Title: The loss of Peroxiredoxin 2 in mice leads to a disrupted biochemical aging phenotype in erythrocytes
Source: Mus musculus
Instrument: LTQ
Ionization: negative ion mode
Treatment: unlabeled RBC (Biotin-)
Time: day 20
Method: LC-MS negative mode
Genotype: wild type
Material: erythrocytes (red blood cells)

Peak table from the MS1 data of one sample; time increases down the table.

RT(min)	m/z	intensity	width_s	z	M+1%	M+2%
5.50	593.6	5.6e3	4	-	-	-
5.50	463.3	5.3e3	5	-	-	-
5.50	240.4	5.2e3	5	-	-	-
5.50	449.4	5.1e3	4	-	-	-
5.50	854.7	4.4e3	2	-	-	-
5.50	515.5	3.9e3	7	-	-	-
5.50	678.6	2.8e3	3	-	-	-
5.51	494.6	1.4e4	2	-	-	-
5.51	433.4	1.2e4	3	-	-	-
5.51	886.9	1.1e4	4	-	-	-
5.51	612.8	9.2e3	3	-	-	-
5.51	369.5	9.0e3	7	-	-	-
5.51	856.2	8.7e3	4	-	-	-
5.51	731.6	7.8e3	17	-	-	-
5.51	663.6	7.5e3	3	-	-	-
5.51	434.4	7.1e3	5	-	-	-
5.51	386.8	7.0e3	3	-	-	-
5.51	506.5	6.7e3	4	-	-	-
5.51	727.0	6.4e3	2	-	-	-
5.51	837.4	6.3e3	5	-	-	-
5.52	645.7	1.4e4	9	-	-	-
5.52	632.6	1.2e4	2	-	-	-
5.52	441.6	1.2e4	5	-	-	-
5.52	414.6	8.9e3	3	-	-	-
5.52	661.9	7.6e3	6	-	-	-
5.52	464.9	7.5e3	4	-	-	-
5.52	369.3	6.2e3	2	-	-	-
5.52	426.3	4.6e3	9	-	-	-
5.52	609.2	4.4e3	9	-	-	-
5.52	877.6	1.2e4	2	-	-	-
5.52	355.5	1.2e4	2	-	-	-
5.52	245.2	8.9e3	10	-	-	-
5.52	818.4	8.3e3	1	-	-	-
5.52	888.3	6.5e3	7	-	-	-
5.52	272.4	6.2e3	7	-	-	-
5.52	462.4	5.9e3	6	-	-	-
5.52	567.8	4.1e3	1	-	-	-
5.52	362.4	3.7e3	2	-	-	-
5.52	514.7	3.5e3	3	-	-	-
5.52	502.6	2.9e3	3	-	-	-
5.53	647.7	1.5e4	6	-	-	-
5.53	354.5	1.1e4	1	-	-	-
5.53	662.7	9.8e3	4	-	-	-
5.53	385.2	9.1e3	8	-	-	-
5.53	440.9	8.8e3	3	-	-	-
5.53	391.0	8.0e3	6	-	-	-
5.53	261.3	7.6e3	4	-	-	-
5.53	342.4	6.7e3	3	-	-	-
5.53	429.1	6.2e3	9	-	-	-
5.53	629.3	4.7e3	3	-	-	-
5.53	459.4	1.4e4	6	-	-	-
5.53	633.7	1.1e4	2	-	-	-
5.53	778.4	7.6e3	6	-	-	-
5.53	610.6	7.5e3	4	-	-	-
5.53	431.3	7.3e3	5	-	-	-
5.53	384.5	5.5e3	4	-	-	-
5.53	723.0	4.8e3	2	-	-	-
5.53	887.6	4.7e3	3	-	-	-
5.54	460.6	1.4e4	3	-	-	-
5.54	519.5	7.2e3	5	-	-	-
5.54	762.7	7.1e3	5	-	-	-
5.54	747.6	5.9e3	4	-	-	-
5.54	421.6	5.0e3	4	-	-	-
5.54	226.2	4.8e3	8	-	-	-
5.54	458.3	4.4e3	6	-	-	-
5.54	751.6	3.8e3	3	-	-	-
5.55	860.3	1.5e4	3	-	-	-
5.55	784.4	1.2e4	8	-	-	-
5.55	422.4	1.1e4	12	-	-	-
5.55	428.1	9.4e3	3	-	-	-
5.55	855.8	8.8e3	2	-	-	-
5.55	878.6	6.7e3	2	-	-	-
5.55	902.5	6.7e3	2	-	-	-
5.55	880.4	3.8e3	2	-	-	-
5.55	380.3	1.5e4	4	-	-	-
5.55	427.1	1.3e4	3	-	-	-
5.55	538.6	1.2e4	8	1	51	-
5.55	847.3	7.2e3	8	-	-	-
5.55	741.6	6.9e3	12	-	-	-
5.55	695.4	6.7e3	4	-	-	-
5.55	192.2	5.3e3	3	-	-	-
5.55	692.5	4.3e3	4	-	-	-
5.55	700.5	3.0e3	2	-	-	-
5.56	795.2	1.2e4	5	-	-	-
5.56	399.5	1.1e4	4	-	-	-
5.56	392.5	9.9e3	6	-	-	-
5.56	323.3	9.4e3	3	-	-	-
5.56	386.4	7.6e3	6	-	-	-
5.56	885.6	7.5e3	8	-	-	-
5.56	485.3	6.8e3	5	-	-	-
5.56	463.6	6.7e3	5	-	-	-
5.56	843.2	6.0e3	5	-	-	-
5.56	156.3	3.8e3	3	-	-	-
5.56	654.4	3.5e3	5	-	-	-
5.56	563.7	3.5e3	4	-	-	-
5.56	697.3	3.2e3	6	-	-	-
5.56	208.2	1.2e4	3	-	-	-
5.56	723.4	9.6e3	3	-	-	-
5.56	779.1	9.6e3	3	-	-	-
5.56	732.3	9.0e3	3	-	-	-
